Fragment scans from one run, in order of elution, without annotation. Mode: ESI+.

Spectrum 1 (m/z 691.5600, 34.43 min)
masses = [184.0284,185.0061,186.0358,550.5209,635.3804,673.5897,691.5527]
heights = [100,35,14,5,3,19,2]

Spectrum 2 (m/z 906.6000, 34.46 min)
masses = [184.1081,185.0496,227.1204,283.0580,319.3575,367.2658,536.5260,566.6212,622.5193,624.4410,646.5577,648.6828,650.5383,721.6362,746.5507,769.7202,821.4924,846.3816,848.8350,878.3770,888.7190,889.7453]
heights = [18,8,6,8,7,9,8,7,10,12,83,9,14,8,7,7,15,12,11,14,100,10]

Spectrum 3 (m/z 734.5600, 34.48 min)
masses = [183.9950,184.9791,185.9725,480.4221,496.3937,549.5551,593.5826,691.4324,716.5372]
heights = [100,4,3,6,3,4,17,4,11]

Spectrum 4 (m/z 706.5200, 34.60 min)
masses = [183.9942,184.9998,186.0319,688.4933]
heights = [100,30,11,3]

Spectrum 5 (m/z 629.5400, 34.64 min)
masses = [163.0839,173.1680,175.0571,189.1019,203.1389,205.2235,267.2030,269.1803,270.1936,271.1785,289.2144,327.2668,339.2872,341.2809,342.2791,343.2674,345.2606,555.4615,573.4353,611.5190,612.4348]
heights = [3,2,2,2,3,2,5,3,2,9,7,3,3,100,39,19,26,4,4,7,2]

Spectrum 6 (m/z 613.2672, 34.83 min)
masses = [239.1534,269.1542,327.2742,339.9178,356.0833,488.5842,501.3440,556.4206,557.3115,594.3830,595.5997,596.2554]
heights = [46,4,18,18,2,4,3,3,35,4,34,100]

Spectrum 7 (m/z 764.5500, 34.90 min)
masses = [183.9980,184.9726,552.3264,577.6389,578.5693,579.5411,581.5792,605.6301,609.5095,621.5932,622.5583,623.5281,627.5616,705.4894,746.5466]
heights = [97,4,3,3,4,33,3,6,2,4,7,100,4,5,9]

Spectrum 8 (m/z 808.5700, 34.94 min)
masses = [183.9919,184.9851,185.9915,537.3384,621.4166,623.5043,634.4277,648.4675,649.4324,650.4189,666.4012,667.5140,678.4634,694.5536,749.5046,762.6423,790.4697]
heights = [100,18,4,6,7,2,2,4,21,24,6,5,9,3,2,5,9]

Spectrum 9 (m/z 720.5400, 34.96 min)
masses = [183.9987,184.9788,185.9991,359.2053,362.2050,596.5728,702.5317]
heights = [100,23,8,3,11,2,8]

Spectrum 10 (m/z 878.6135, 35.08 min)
masses = [184.0644,518.3995,536.4891,554.5234,695.6510,698.5797,819.5107,860.6116,861.6254]
heights = [3,2,30,4,3,4,11,100,3]

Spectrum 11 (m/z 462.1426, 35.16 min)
masses = [108.0217,149.0427,163.1226,183.9991,184.0690,215.9680,258.9549,293.6771,337.1669,341.0157,343.9947,359.0258,388.8030]
heights = [22,16,16,12,16,14,15,14,16,42,16,100,15]

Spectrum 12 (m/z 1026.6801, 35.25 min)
masses = [520.5329,521.5437,522.5612,539.4698,540.5620,683.6560,684.6837,702.5158,845.6187,846.7591,863.7397,864.7175,1008.7057,1011.0586]
heights = [7,14,14,2,7,2,4,4,2,8,3,9,100,3]

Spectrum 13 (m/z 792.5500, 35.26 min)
masses = [184.0049,605.5770,606.5828,607.5647,651.5488,774.5859]
heights = [76,13,18,100,34,6]

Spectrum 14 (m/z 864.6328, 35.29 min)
masses = [115.0500,135.9110,157.8744,162.1474,172.9607,184.0717,237.0363,256.2611,284.2927,306.2737,347.6790,369.8989,376.3368,387.8145,453.7905,522.5206,533.0937,779.9470]
heights = [7,6,5,5,6,100,5,8,15,6,5,5,5,5,6,88,7,5]

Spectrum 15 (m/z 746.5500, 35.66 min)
masses = [184.0091,184.9875,186.0344,359.2148,362.2905,386.2198,388.2425,408.2720,605.5987,622.5453,728.5464]
heights = [100,29,10,6,2,4,20,4,4,2,8]

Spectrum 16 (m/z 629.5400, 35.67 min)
masses = [159.0430,163.0956,173.1823,175.1414,187.1063,201.1838,203.2165,215.1013,267.2332,270.2116,271.2452,289.2455,327.3310,339.3257,341.2870,342.2970,343.2864,345.2577,555.5139,573.3971,611.5425,612.4191]
heights = [2,3,2,3,2,3,3,2,5,2,9,8,3,3,100,36,21,25,4,5,6,4]

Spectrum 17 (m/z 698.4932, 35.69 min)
masses = [298.3494,518.5207,536.6016,639.4987,642.4911,680.6743,681.5003]
heights = [3,11,4,5,4,13,100]

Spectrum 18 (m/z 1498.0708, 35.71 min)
masses = [691.6383,692.5430,718.5466,730.6169,732.5480,768.6125,780.5482,781.6054,794.5565,806.6301,820.7014,901.6725,963.7181,1439.0653]
heights = [3,6,85,3,12,6,100,2,17,9,2,4,7,6]

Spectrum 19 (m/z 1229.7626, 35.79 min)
masses = [366.1833,522.5834,540.4986,541.1176,605.6058,690.4173,702.6550,820.3772,848.3491,864.6430,876.4902,889.6360,931.5110,932.5453,969.7645,988.8728,1026.7603,1049.8202,1067.7347,1082.8888,1173.6395,1211.7140]
heights = [42,27,70,7,8,12,9,6,8,59,11,7,6,11,9,8,100,10,7,7,10,24]

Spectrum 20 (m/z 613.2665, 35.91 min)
masses = [239.1640,327.2500,339.9272,501.3126,556.4227,557.3754,594.7908,596.0983,596.7977]
heights = [39,13,16,8,5,94,6,100,4]

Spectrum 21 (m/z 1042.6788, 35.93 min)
masses = [538.5192,556.5253,718.5940,880.6000,1024.7670,1025.6786]
heights = [19,100,25,44,9,2]

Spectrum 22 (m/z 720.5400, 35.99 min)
masses = [124.9989,184.0721,185.0757,186.0764]
heights = [4,100,26,11]

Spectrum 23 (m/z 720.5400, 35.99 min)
masses = [184.0106,184.9852,185.9989,238.1991,336.1973,357.2168,362.1849,364.2367,385.2526,579.6049,702.5089]
heights = [100,30,12,2,59,2,5,7,27,2,15]

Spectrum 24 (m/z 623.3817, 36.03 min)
masses = [104.1062,455.1943,511.2568,567.3189,623.3804]
heights = [2,13,100,39,6]

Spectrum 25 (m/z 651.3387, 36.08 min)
masses = [184.0093,193.0871,277.2392,295.2302,321.9562,341.2448,356.9509,539.2758,594.3729,595.3472,632.6586,634.2185]
heights = [6,2,8,76,36,6,2,4,2,60,4,100]

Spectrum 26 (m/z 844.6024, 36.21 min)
masses = [183.9868,264.2113,490.4935,502.4835,503.5163,504.5188,505.2974,506.2438,520.5166,521.5013,659.6099,682.5563,683.5679,826.6075]
heights = [2,38,3,51,3,7,2,2,50,3,100,30,2,4]

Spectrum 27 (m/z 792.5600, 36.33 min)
masses = [184.0317,185.0008,522.3722,605.5934,606.6143,607.5775,608.2845,623.5439,650.5550,651.5480,733.5016,774.6317]
heights = [33,3,3,15,21,100,4,7,2,26,2,12]

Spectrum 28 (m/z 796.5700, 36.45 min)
masses = [184.0121,185.0162,186.0068,361.1976,392.2732,436.2435,457.3345,458.3631,459.2304,523.5659,583.5825,611.6382,655.5859,737.5631,778.5840,779.5631]
heights = [100,28,9,3,2,6,2,2,11,2,2,5,12,2,9,5]

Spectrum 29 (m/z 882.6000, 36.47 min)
masses = [183.9890,283.0113,284.1276,286.9706,600.5180,601.5858,605.7054,621.7671,622.5092,623.5753,625.3351,664.5811,683.6160,697.7095,699.4327,767.3984,795.5112,807.6970,822.5044,864.5439,865.4445,882.6001]
heights = [100,13,3,6,4,3,4,5,55,10,2,2,4,6,6,3,13,2,4,31,5,33]

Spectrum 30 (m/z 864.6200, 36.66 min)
masses = [520.4880,521.5156,522.5131,539.5782,540.6161,679.6021,702.6805,728.6066,846.6399,847.5712]
heights = [8,12,20,4,13,7,3,3,100,4]

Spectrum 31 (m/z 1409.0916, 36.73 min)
masses = [685.5653,703.6006,704.6007,705.6584,706.5746,707.3001,717.6778,720.5688,809.7778,886.6769,887.6635,888.8711,889.6611,890.6646,1350.1786]
heights = [2,65,14,13,78,3,4,9,2,4,7,13,100,2,2]

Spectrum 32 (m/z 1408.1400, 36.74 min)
masses = [685.6715,686.6393,703.5984,704.5929,705.5945,717.6841,718.5864,886.6470,887.6691,888.6676]
heights = [2,3,60,100,61,2,6,29,73,58]

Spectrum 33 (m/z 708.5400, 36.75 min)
masses = [184.0225,185.0060,186.0164,350.1895]
heights = [100,32,13,5]

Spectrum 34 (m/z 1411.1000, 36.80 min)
masses = [685.6719,703.6403,704.6075,705.6198,706.5620,707.5751,708.5751,717.5714,718.7263,719.7296,720.6944,721.5520,722.6421,887.8361,888.6823,889.6415,890.6429,891.6559,1352.1200]
heights = [2,35,62,40,47,77,42,2,5,3,5,8,4,3,3,39,100,76,3]

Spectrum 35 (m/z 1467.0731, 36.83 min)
masses = [703.5950,704.6638,706.5798,707.6634,717.5826,733.6630,734.5724,748.6742,757.6403,760.6594,761.7295,762.5857,763.6769,764.6079,775.6575,777.7219,778.6921,849.9302,947.5178,948.4661,1115.4059,1408.2097]
heights = [63,15,8,13,6,5,8,5,5,10,10,7,7,94,6,3,7,4,100,8,3,4]

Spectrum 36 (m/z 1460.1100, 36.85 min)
masses = [686.7216,703.6000,704.6177,717.7213,718.5780,730.6312,754.6707,756.5905,757.5977,770.6476,771.6373,860.8579,939.6517,940.6746,1401.2286]
heights = [3,43,44,2,2,2,3,64,68,6,6,2,70,100,3]

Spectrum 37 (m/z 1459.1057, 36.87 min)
masses = [703.5756,717.5706,756.5518,770.5496,939.6049,940.3497]
heights = [53,3,80,8,100,2]

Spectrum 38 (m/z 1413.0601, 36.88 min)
masses = [704.7991,705.8792,706.6039,707.5670,708.5568,709.5813,720.5775,721.6040,889.6205,890.6608,891.6687,892.6617,893.6360,1354.0383]
heights = [3,5,100,100,7,3,14,14,6,9,5,6,3,5]

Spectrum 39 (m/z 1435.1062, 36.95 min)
masses = [685.6046,703.5746,704.5670,717.5886,731.7197,732.5573,746.5891,835.6819,914.8326,915.6235]
heights = [3,58,2,3,3,73,8,2,6,100]

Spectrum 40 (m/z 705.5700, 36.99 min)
masses = [184.0133,185.0158,186.0099,687.5652]
heights = [100,34,14,21]

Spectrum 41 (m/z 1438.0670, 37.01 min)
masses = [703.6495,704.7172,705.6659,706.5601,707.4403,720.5769,731.9310,732.5721,733.5356,734.6603,735.6465,746.6522,889.6029,915.6799,916.6705,917.7566,918.7373,1379.1119]
heights = [3,6,5,86,3,12,5,100,7,8,4,13,5,6,6,10,5,5]

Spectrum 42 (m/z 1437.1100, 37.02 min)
masses = [686.7485,703.6896,704.5896,705.5934,706.6359,707.7246,718.7690,730.6202,731.5847,732.5717,733.5928,734.5927,735.4580,746.6235,747.6372,748.6055,835.6842,886.7970,915.6385,916.6472,917.6615,1378.1837]
heights = [2,43,68,32,5,8,3,9,10,49,81,51,2,5,10,5,3,2,41,100,85,4]

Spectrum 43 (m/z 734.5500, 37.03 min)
masses = [184.0320,185.0249,186.0284,376.3501]
heights = [100,28,11,2]

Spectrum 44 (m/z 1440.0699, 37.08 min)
masses = [706.5867,707.5535,708.5464,720.6000,721.5718,722.5759,732.5953,733.5796,734.5769,746.5608,747.5837,748.6027,889.6403,890.6287,891.6130,915.6449,916.6318,917.6628,918.6462,919.7091,1381.1091]
heights = [59,92,50,8,13,8,56,100,75,7,13,9,3,5,4,3,6,6,3,3,11]

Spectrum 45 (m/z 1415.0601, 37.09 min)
masses = [706.5342,707.5535,708.5746,709.6227,720.4956,721.5679,722.6285,723.5772,791.7657,890.6182,891.8271,892.7396,1355.0244,1356.1095]
heights = [43,88,100,43,6,12,9,5,2,5,7,4,2,6]

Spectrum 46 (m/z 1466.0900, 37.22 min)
masses = [706.6508,732.5554,733.5701,734.5446,746.5657,747.5926,748.6318,759.7118,760.5831,916.6310,917.6432,1407.1427]
heights = [3,65,100,68,8,16,10,2,4,6,3,7]

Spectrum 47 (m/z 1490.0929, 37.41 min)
masses = [706.5309,707.5562,732.5518,733.5476,734.6372,746.5866,756.5428,757.6085,758.5792,772.6287,783.6815,784.5844,915.6730,941.7037,1431.0760]
heights = [2,2,82,6,3,14,3,5,100,15,3,2,6,6,6]

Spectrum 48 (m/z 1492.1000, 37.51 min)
masses = [732.5939,733.5717,734.5662,746.6087,747.6524,748.5876,758.5865,759.6136,760.6082,772.6814,773.6958,774.6910,916.6917,917.6295,941.6520,942.6855,943.7506,1433.1903]
heights = [62,87,46,9,13,8,57,100,73,9,16,10,6,5,2,5,3,11]

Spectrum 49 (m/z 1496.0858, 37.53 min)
masses = [706.5434,732.5629,746.5762,764.5560,778.5590,790.6525,915.6721,947.7246,1437.0433]
heights = [4,81,13,100,10,6,4,4,5]

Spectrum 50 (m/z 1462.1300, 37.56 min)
masses = [703.6102,704.5946,706.5770,717.6477,718.6139,729.6127,730.5530,732.5894,744.6226,746.6745,756.5739,758.6016,759.6010,770.6802,772.6353,773.6031,915.6720,916.7510,941.0448,941.6726,942.6526,1403.2034]
heights = [48,48,10,3,3,5,29,26,4,4,14,65,68,3,8,7,5,4,3,73,100,4]

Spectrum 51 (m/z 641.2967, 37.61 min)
masses = [249.1932,267.1963,339.9630,420.2066,528.3457,583.3246,584.3271,585.3361,622.9586,624.1909,624.8087]
heights = [3,61,19,2,4,4,37,19,3,100,3]

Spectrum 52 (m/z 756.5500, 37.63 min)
masses = [184.0326,571.6224,572.4984,573.4874,615.5109,695.5122,696.5099,697.5078]
heights = [100,2,7,12,2,4,50,84]

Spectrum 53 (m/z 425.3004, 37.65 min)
masses = [165.0590,175.1230,203.1287,204.1212,221.1227,233.1609,243.0739,257.1325,313.1715,368.2682,369.2651,397.3348,407.3124]
heights = [2,8,35,4,2,6,3,28,18,3,100,3,5]

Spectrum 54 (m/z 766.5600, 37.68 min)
masses = [184.0017,184.9911,185.9973,525.3224,526.3082,625.5015,749.5088]
heights = [100,15,4,5,3,17,2]

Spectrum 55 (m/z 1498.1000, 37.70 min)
masses = [707.6448,732.5748,733.5756,734.5754,740.5493,746.5965,747.6003,748.7233,764.5889,765.5820,766.5687,778.6246,779.6002,780.6296,791.7401,792.6725,915.6936,916.6600,917.7010,948.7703,949.6543,1439.0760]
heights = [4,79,80,40,3,10,16,5,46,92,100,5,13,12,5,6,7,5,5,5,4,14]

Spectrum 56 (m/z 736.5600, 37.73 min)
masses = [183.9933,184.9999,186.0049,187.0038,187.9692,595.4991,677.5362]
heights = [100,46,52,14,3,8,2]

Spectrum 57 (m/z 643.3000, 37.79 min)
masses = [267.2188,268.2554,269.2239,339.9537,341.0204,342.0551,625.4096,626.2596]
heights = [35,10,13,8,5,13,14,100]

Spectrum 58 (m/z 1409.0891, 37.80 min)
masses = [676.5680,685.6028,703.5970,704.6973,705.6665,706.5386,717.6671,720.5450,732.6606,733.6299,888.7700,889.6182]
heights = [3,2,67,3,3,82,3,9,2,2,4,100]

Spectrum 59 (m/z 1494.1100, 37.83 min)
masses = [703.7564,732.6846,733.5963,734.5773,735.6600,736.6632,747.7151,748.6603,749.6591,758.5618,759.6117,760.5951,761.6177,762.6272,773.6377,774.6029,775.6890,790.5824,791.6912,944.6449,973.7542,1435.1127]
heights = [5,30,55,78,64,20,9,14,8,19,58,100,80,32,9,17,9,7,4,5,7,13]

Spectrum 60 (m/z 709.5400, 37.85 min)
masses = [184.0051,184.9919,186.0022,187.0558,625.3974,653.5175]
heights = [100,44,32,5,8,3]

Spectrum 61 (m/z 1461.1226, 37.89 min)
masses = [703.5776,717.6511,729.6634,732.5596,758.5725,759.3782,772.6001,882.5789,915.6145,941.6267]
heights = [53,3,6,6,77,3,8,2,8,100]

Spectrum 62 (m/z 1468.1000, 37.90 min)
masses = [707.6455,708.5824,732.5822,733.5831,734.5858,735.5615,736.5870,746.6564,747.5879,748.6682,749.6095,750.5648,759.5969,760.6234,761.6534,764.5795,765.6307,917.7197,918.7161,947.6691,948.6936,1409.0522]
heights = [4,4,26,71,100,73,25,4,11,14,10,4,5,6,4,4,4,5,4,4,4,9]

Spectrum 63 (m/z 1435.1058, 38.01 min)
masses = [703.6143,717.6612,732.5762,746.5830,915.6483]
heights = [56,3,72,9,100]

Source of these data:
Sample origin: Homo sapiens
Acquired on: LTQ Orbitrap Velos
Preparation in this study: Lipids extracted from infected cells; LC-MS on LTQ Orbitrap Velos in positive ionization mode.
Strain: 2B4
Method: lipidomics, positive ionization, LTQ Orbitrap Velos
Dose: MOI 5
Treatment: mock infection
Time: 72 h post-infection
Material: cells
Project: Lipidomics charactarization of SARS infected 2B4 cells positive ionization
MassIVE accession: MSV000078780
